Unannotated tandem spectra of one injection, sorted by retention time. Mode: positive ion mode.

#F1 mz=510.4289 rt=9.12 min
81.0673 : 108, 94.0704 : 124, 99.1184 : 107, 127.0799 : 112, 131.0816 : 108, 133.0851 : 152, 136.0737 : 129, 142.8362 : 114, 142.9382 : 643, 151.1086 : 129, 159.1194 : 115, 163.0729 : 135, 163.1490 : 129, 174.1255 : 115, 196.0992 : 135, 204.1498 : 120, 211.1358 : 127, 224.1640 : 112, 236.1693 : 117, 242.2128 : 115, 246.2176 : 126, 312.2596 : 117, 315.9694 : 110, 442.4399 : 117, 455.3905 : 110, 490.4305 : 122, 507.4266 : 127, 510.4331 : 999

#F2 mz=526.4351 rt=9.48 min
99.0788 : 235, 109.0996 : 280, 123.0451 : 214, 133.0878 : 228, 140.1055 : 242, 141.1663 : 224, 151.1086 : 203, 162.0186 : 224, 164.1434 : 231, 178.9224 : 186, 184.2259 : 235, 186.1085 : 245, 221.1358 : 200, 229.0055 : 214, 239.1445 : 207, 263.2485 : 224, 281.2494 : 203, 300.2863 : 193, 301.2378 : 224, 315.2809 : 196, 327.2020 : 382, 427.2691 : 228, 441.6878 : 193, 509.4022 : 480, 510.3979 : 217, 523.4894 : 214, 524.4533 : 249, 526.4341 : 999

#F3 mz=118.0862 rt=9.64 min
118.0848 : 999, 118.1250 : 448

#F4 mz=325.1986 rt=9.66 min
87.0442 : 75, 145.0877 : 97, 155.0287 : 137, 157.1296 : 83, 173.1571 : 110, 175.1350 : 62, 189.0104 : 81, 203.1399 : 118, 209.1073 : 124, 211.0723 : 81, 244.2558 : 12, 254.1399 : 114, 267.2011 : 27, 268.1443 : 95, 291.2035 : 83, 308.2052 : 124, 311.6698 : 58, 323.1688 : 104, 325.1974 : 999

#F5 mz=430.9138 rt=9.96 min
135.1175 : 340, 158.9637 : 303, 225.0903 : 511, 226.9543 : 999, 228.0164 : 326, 237.1164 : 474, 247.0501 : 392, 254.0192 : 414, 255.9618 : 303, 281.8960 : 296, 282.9416 : 370, 288.9044 : 474, 306.2084 : 355, 311.2940 : 311, 313.2928 : 422, 351.1580 : 429, 364.9124 : 333, 365.1517 : 318, 385.2217 : 577, 388.7755 : 407, 389.8667 : 392, 400.3253 : 392, 400.7231 : 451, 405.7606 : 533, 406.9186 : 466, 408.8215 : 326, 428.3908 : 303, 429.1194 : 318

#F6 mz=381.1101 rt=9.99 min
120.0796 : 496, 166.1048 : 464, 173.1490 : 424, 174.9954 : 456, 232.9293 : 559, 234.0846 : 408, 236.9022 : 551, 247.0158 : 392, 251.1507 : 616, 284.8708 : 512, 299.0573 : 384, 316.8884 : 440, 316.9202 : 536, 318.0855 : 424, 338.1866 : 464, 338.8376 : 543, 347.1947 : 424, 350.7786 : 607, 351.2623 : 503, 356.1956 : 431, 356.7264 : 416, 359.2785 : 591, 359.7928 : 536, 360.0417 : 471, 364.3165 : 464, 367.2668 : 488, 368.7959 : 392, 381.1106 : 999

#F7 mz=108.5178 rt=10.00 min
86.0041 : 284, 87.0044 : 999, 87.0646 : 33, 96.0106 : 439, 97.0336 : 201, 98.0149 : 263, 98.8573 : 75, 98.8878 : 88, 99.0095 : 96, 104.0324 : 355, 105.0143 : 401

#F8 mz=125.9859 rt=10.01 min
84.9590 : 999, 93.9605 : 281, 99.0610 : 285, 102.9672 : 447, 104.9733 : 198, 107.9617 : 276, 111.9975 : 60, 115.9626 : 207, 118.9692 : 157, 120.9745 : 226, 125.9885 : 235

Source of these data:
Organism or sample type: Homo sapiens
Mass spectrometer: maXis
Preparation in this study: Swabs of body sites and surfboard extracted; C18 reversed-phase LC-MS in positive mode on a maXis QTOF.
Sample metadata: material: skin swab: Eye; method: C18 reversed phase, positive mode, maXis
Study: Surferbiome Ireland
